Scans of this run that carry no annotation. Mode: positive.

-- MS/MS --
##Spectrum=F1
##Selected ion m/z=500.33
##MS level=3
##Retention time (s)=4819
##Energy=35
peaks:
163.128  3 / 176.892  2 / 441.381  100

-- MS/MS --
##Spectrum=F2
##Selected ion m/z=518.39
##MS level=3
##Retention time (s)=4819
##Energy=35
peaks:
184.030  14 / 500.461  100

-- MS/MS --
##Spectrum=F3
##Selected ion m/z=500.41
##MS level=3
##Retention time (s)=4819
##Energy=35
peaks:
181.009  3 / 441.331  100 / 442.293  8

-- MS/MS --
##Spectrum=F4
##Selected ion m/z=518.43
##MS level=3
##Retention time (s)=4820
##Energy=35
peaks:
184.071  22 / 500.325  100 / 500.934  8

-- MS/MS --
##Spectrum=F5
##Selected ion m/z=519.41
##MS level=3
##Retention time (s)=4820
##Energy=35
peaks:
184.090  19 / 185.202  3 / 501.491  100

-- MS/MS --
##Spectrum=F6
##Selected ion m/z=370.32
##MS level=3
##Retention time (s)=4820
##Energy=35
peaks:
265.246  3 / 324.366  28 / 342.288  4 / 352.345  100

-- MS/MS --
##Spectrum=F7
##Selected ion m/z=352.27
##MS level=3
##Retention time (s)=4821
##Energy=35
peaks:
118.996  35 / 130.024  45 / 152.037  38 / 205.293  28 / 212.248  9 / 223.232  17 / 306.376  100 / 324.208  32 / 334.530  24

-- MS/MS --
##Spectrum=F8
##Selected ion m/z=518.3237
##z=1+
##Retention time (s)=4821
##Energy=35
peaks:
184.086  16 / 500.394  100

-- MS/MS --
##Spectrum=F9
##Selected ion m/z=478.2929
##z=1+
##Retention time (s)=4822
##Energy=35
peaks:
263.241  3 / 337.346  57 / 417.177  3 / 460.251  100

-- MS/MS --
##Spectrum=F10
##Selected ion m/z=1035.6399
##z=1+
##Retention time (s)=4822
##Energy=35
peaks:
500.364  15 / 501.421  20 / 502.574  14 / 518.384  71 / 519.368  100 / 520.310  45 / 533.208  4 / 621.574  3 / 622.657  12 / 623.452  3 /
744.817  2 / 844.154  3 / 978.245  5 / 1019.636  7 / 1027.471  2

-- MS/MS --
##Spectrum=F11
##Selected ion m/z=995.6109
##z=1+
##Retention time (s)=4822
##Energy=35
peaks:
315.244  60 / 479.447  19 / 488.577  33 / 500.653  15 / 518.828  60 / 585.412  18 / 588.664  21 / 597.568  19 / 686.468  66 / 707.906  51 /
720.778  43 / 812.244  100 / 816.157  48 / 840.141  47 / 950.808  85 / 955.508  32

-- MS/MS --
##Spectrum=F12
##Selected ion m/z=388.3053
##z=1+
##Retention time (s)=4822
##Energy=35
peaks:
352.388  5 / 370.362  100

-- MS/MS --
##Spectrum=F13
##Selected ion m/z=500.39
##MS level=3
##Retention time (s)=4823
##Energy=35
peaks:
173.180  2 / 441.342  100

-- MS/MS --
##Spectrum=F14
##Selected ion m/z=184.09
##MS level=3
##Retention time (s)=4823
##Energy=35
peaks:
59.943  3 / 85.938  100 / 103.938  3 / 120.752  9 / 124.991  39 / 166.132  12

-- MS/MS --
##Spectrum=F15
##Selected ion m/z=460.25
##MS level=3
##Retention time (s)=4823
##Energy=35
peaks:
148.989  3 / 154.972  12 / 176.969  6 / 233.328  6 / 245.205  41 / 259.126  4 / 263.257  100 / 265.203  3 / 271.435  4 / 277.125  7 /
278.911  6 / 289.632  7 / 306.307  23 / 307.124  3 / 320.935  3 / 335.032  4 / 336.516  4 / 337.408  9 / 348.008  5 / 417.058  49 /
417.667  12 / 442.585  12

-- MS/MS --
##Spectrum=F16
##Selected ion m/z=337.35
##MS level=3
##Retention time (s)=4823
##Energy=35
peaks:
104.987  26 / 109.158  16 / 110.923  41 / 119.114  19 / 120.951  20 / 135.061  35 / 145.109  24 / 146.985  29 / 148.941  10 / 151.114  20 /
160.963  38 / 163.094  57 / 175.096  21 / 177.251  10 / 179.152  10 / 185.027  10 / 189.120  12 / 213.305  19 / 217.330  14 / 227.203  13 /
245.426  23 / 249.438  37 / 255.072  13 / 263.216  70 / 277.248  11 / 291.482  14 / 301.273  34 / 319.408  100

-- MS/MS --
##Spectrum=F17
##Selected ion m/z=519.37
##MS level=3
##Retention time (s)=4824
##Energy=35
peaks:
184.114  18 / 185.123  6 / 501.479  100

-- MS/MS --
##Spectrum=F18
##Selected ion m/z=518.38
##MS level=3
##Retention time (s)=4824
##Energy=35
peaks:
184.100  19 / 500.405  100

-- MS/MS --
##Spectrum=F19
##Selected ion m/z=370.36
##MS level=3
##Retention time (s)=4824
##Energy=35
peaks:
147.957  2 / 247.387  2 / 306.356  3 / 324.397  30 / 342.341  5 / 352.352  100 / 353.440  2

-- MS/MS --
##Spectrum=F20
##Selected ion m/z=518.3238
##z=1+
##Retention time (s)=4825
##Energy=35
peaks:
184.003  14 / 500.377  100

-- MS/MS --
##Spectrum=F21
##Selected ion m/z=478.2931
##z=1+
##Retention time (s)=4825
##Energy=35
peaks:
263.277  3 / 337.354  58 / 417.243  4 / 460.251  100

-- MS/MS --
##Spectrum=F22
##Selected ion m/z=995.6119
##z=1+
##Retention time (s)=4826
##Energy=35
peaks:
369.350  20 / 407.737  46 / 459.379  41 / 581.463  22 / 592.745  17 / 601.508  17 / 710.421  17 / 736.349  14 / 752.922  49 / 762.271  25 /
873.691  20 / 882.086  55 / 882.875  41 / 895.731  87 / 901.945  72 / 902.642  23 / 907.446  14 / 908.568  31 / 909.419  14 / 923.997  43 /
927.061  73 / 933.479  85 / 935.075  35 / 951.391  22 / 959.345  58 / 965.205  73 / 976.057  35 / 977.263  100

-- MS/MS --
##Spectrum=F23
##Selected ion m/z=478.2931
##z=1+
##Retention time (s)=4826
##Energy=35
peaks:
263.285  3 / 337.327  52 / 338.318  25 / 417.237  4 / 460.247  100 / 461.244  40

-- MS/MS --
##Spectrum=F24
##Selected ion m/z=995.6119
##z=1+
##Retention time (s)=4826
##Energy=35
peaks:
385.886  4 / 439.209  16 / 487.509  8 / 500.322  3 / 518.865  9 / 586.740  5 / 601.681  4 / 648.593  37 / 655.476  16 / 657.765  7 /
678.606  4 / 685.433  27 / 689.117  5 / 698.135  3 / 752.636  5 / 784.027  4 / 791.661  2 / 798.466  8 / 820.858  9 / 865.410  11 /
873.797  9 / 874.432  14 / 888.682  18 / 937.582  4 / 950.386  5 / 971.536  7 / 977.591  20 / 978.551  100

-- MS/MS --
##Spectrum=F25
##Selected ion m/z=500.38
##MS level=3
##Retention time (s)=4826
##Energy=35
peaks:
163.018  2 / 441.270  100

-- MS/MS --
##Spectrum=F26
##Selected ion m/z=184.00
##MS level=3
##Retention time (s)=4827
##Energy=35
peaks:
59.988  16 / 85.999  100 / 125.126  16

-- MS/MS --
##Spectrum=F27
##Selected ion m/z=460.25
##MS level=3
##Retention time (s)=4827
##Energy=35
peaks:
154.949  13 / 245.354  28 / 247.168  2 / 263.219  100 / 271.144  4 / 277.350  6 / 279.241  3 / 283.458  2 / 289.262  9 / 293.222  2 /
306.297  33 / 337.479  3 / 348.339  3 / 361.295  3 / 417.231  49 / 442.164  11

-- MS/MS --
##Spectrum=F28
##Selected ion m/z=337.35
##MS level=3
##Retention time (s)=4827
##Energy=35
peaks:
105.113  19 / 106.959  33 / 109.069  39 / 121.014  44 / 122.932  20 / 131.101  19 / 137.103  28 / 144.991  28 / 147.096  36 / 149.032  36 /
151.069  50 / 153.171  18 / 161.061  84 / 162.950  32 / 177.149  48 / 179.113  31 / 188.982  38 / 191.298  23 / 195.257  25 / 203.213  25 /
207.248  20 / 235.224  19 / 241.135  32 / 245.263  92 / 263.318  100 / 282.933  20 / 301.203  43 / 319.331  78

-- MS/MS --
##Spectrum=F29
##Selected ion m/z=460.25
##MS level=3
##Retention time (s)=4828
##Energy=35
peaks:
154.914  18 / 172.863  3 / 236.496  4 / 245.280  23 / 259.354  3 / 263.219  100 / 277.672  3 / 288.604  2 / 289.424  3 / 306.310  16 /
307.463  3 / 337.470  12 / 341.321  3 / 348.217  2 / 362.409  4 / 417.250  27 / 431.388  2 / 442.321  9

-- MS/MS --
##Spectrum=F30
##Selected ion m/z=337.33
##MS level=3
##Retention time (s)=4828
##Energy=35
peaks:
105.032  100 / 118.923  28 / 120.745  36 / 125.032  17 / 128.852  22 / 131.025  48 / 135.279  49 / 136.888  17 / 145.177  23 / 147.123  27 /
160.831  57 / 162.868  98 / 165.357  26 / 175.184  55 / 177.277  33 / 181.221  73 / 189.277  33 / 203.177  50 / 205.329  28 / 217.481  40 /
245.287  46 / 249.405  20 / 263.306  92 / 277.241  32 / 291.214  18 / 301.392  16 / 318.679  31 / 319.539  85

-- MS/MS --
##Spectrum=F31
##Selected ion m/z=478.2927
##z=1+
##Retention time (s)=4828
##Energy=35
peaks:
263.285  3 / 337.280  48 / 417.189  5 / 460.208  100

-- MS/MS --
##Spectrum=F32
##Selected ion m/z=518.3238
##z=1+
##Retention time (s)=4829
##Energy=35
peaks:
184.015  19 / 500.435  100 / 501.415  46

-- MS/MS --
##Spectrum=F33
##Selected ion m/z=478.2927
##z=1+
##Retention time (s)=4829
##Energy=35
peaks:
264.312  2 / 337.311  30 / 338.311  46 / 418.255  3 / 460.255  41 / 461.246  100

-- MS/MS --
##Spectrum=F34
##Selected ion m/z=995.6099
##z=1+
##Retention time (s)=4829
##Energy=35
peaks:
518.449  100 / 568.304  56 / 591.200  11 / 680.353  11 / 767.809  88 / 779.437  16 / 780.226  43 / 820.488  15 / 827.624  36 / 872.413  34 /
890.166  26 / 933.454  26 / 949.585  51 / 976.297  15 / 977.282  47

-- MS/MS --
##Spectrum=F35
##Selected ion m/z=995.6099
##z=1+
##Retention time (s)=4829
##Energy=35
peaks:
341.935  11 / 381.800  15 / 424.782  8 / 507.504  17 / 642.216  21 / 685.195  29 / 734.155  24 / 744.646  8 / 832.890  28 / 835.506  24 /
837.016  9 / 837.673  17 / 846.542  8 / 847.428  7 / 865.388  35 / 873.302  23 / 879.899  7 / 884.321  22 / 888.015  28 / 905.252  9 /
915.241  15 / 932.364  8 / 937.707  13 / 942.174  32 / 952.510  22 / 968.771  11 / 977.523  41 / 978.664  100

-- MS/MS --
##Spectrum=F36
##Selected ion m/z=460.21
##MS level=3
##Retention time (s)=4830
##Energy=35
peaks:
137.101  2 / 155.041  8 / 165.108  7 / 189.316  3 / 245.151  69 / 263.235  100 / 277.286  15 / 278.952  4 / 289.257  7 / 293.033  4 /
306.290  49 / 333.161  3 / 337.288  7 / 347.015  2 / 348.354  6 / 417.145  46 / 442.380  8

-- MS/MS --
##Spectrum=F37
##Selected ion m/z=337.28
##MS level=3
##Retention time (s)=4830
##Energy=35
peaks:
108.928  21 / 119.049  22 / 122.834  12 / 124.837  13 / 130.711  18 / 133.171  27 / 134.979  42 / 136.861  18 / 147.020  24 / 149.106  32 /
157.119  14 / 161.150  55 / 163.186  61 / 165.076  12 / 173.132  15 / 175.077  58 / 176.991  20 / 189.035  33 / 199.249  14 / 203.173  17 /
205.182  22 / 245.308  48 / 259.330  15 / 263.257  59 / 283.107  12 / 291.418  11 / 301.245  24 / 319.194  100

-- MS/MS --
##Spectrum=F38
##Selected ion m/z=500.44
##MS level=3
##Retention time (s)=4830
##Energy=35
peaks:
441.306  100 / 442.362  18

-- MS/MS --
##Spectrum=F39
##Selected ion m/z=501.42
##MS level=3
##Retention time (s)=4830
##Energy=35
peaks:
262.165  2 / 441.369  15 / 442.304  100

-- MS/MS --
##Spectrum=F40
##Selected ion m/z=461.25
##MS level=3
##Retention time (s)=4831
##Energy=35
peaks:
133.094  6 / 139.074  7 / 154.973  48 / 163.173  5 / 170.980  6 / 175.553  4 / 190.175  5 / 207.396  4 / 208.449  10 / 245.246  30 /
246.232  22 / 249.885  3 / 262.122  14 / 263.212  97 / 264.256  100 / 277.287  4 / 290.432  4 / 306.415  28 / 307.308  67 / 322.095  9 /
336.109  5 / 337.469  4 / 338.372  3 / 339.689  3 / 360.854  2 / 417.134  45 / 418.296  45 / 442.425  6

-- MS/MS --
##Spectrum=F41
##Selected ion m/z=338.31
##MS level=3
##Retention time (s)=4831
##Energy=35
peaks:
98.862  15 / 104.746  19 / 106.141  13 / 109.043  32 / 122.066  17 / 122.842  16 / 132.398  23 / 133.014  25 / 134.162  14 / 136.046  17 /
137.199  13 / 146.010  17 / 147.075  20 / 150.159  18 / 153.898  13 / 160.995  34 / 162.003  21 / 175.489  23 / 177.240  26 / 178.208  39 /
185.048  15 / 190.116  21 / 236.246  14 / 245.438  15 / 246.300  36 / 250.351  27 / 264.248  79 / 320.288  100

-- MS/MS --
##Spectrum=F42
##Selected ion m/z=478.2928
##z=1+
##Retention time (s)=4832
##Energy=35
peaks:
263.271  4 / 337.375  51 / 417.141  4 / 460.250  100

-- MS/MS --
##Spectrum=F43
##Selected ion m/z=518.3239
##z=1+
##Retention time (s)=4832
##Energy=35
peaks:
184.019  19 / 500.406  100 / 501.383  51

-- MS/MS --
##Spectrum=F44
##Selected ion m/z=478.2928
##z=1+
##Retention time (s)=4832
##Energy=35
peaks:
263.246  3 / 264.253  2 / 337.380  65 / 338.362  45 / 417.115  5 / 418.294  3 / 460.250  100 / 461.246  93

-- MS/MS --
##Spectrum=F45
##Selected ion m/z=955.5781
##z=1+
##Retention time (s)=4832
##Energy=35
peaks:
337.371  9 / 460.254  13 / 478.250  100

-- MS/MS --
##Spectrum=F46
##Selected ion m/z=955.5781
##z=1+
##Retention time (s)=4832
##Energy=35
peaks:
337.196  17 / 338.236  8 / 435.224  2 / 460.498  19 / 461.524  6 / 478.288  100 / 479.288  63 / 576.612  3 / 678.638  2 / 761.834  4 /
794.526  4 / 815.430  5 / 819.744  13 / 857.074  7 / 863.608  4 / 874.697  3 / 880.253  5 / 915.304  5 / 933.708  3 / 938.342  6

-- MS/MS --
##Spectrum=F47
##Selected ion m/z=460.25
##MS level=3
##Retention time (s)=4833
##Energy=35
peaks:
154.899  11 / 164.883  3 / 193.161  5 / 245.240  36 / 252.966  2 / 259.381  3 / 263.198  100 / 277.267  9 / 289.354  5 / 293.062  2 /
306.408  35 / 321.194  7 / 331.399  2 / 334.943  4 / 336.416  3 / 361.212  4 / 362.545  4 / 390.416  2 / 416.461  5 / 417.241  64 /
442.321  4

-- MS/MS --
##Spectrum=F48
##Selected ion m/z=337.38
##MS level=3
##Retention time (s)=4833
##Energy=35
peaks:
109.063  15 / 118.952  23 / 121.095  35 / 123.017  16 / 130.899  13 / 135.154  50 / 136.963  12 / 144.966  12 / 147.009  44 / 148.962  39 /
156.890  15 / 161.039  37 / 163.107  70 / 175.187  32 / 177.128  16 / 189.086  49 / 191.298  18 / 203.246  12 / 205.003  24 / 207.083  12 /
219.222  12 / 228.919  17 / 245.386  62 / 249.128  12 / 255.064  20 / 263.351  43 / 301.409  19 / 319.349  100

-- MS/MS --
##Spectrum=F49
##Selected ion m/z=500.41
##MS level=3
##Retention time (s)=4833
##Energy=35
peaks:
163.003  2 / 441.279  100 / 442.217  2

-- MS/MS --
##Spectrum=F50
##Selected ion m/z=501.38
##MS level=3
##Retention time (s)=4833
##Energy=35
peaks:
163.098  3 / 441.276  22 / 442.251  100

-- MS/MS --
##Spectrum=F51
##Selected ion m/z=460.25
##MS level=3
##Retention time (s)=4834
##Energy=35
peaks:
154.920  14 / 209.241  3 / 245.240  20 / 263.265  100 / 277.287  11 / 306.439  35 / 319.337  4 / 337.615  3 / 362.706  3 / 417.205  46 /
442.465  5

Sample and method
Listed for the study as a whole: food metagenome, blank sample
MS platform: LTQ-FT (Thermo Fisher Scientific)
Run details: organism: food metagenome; food: Natto
Data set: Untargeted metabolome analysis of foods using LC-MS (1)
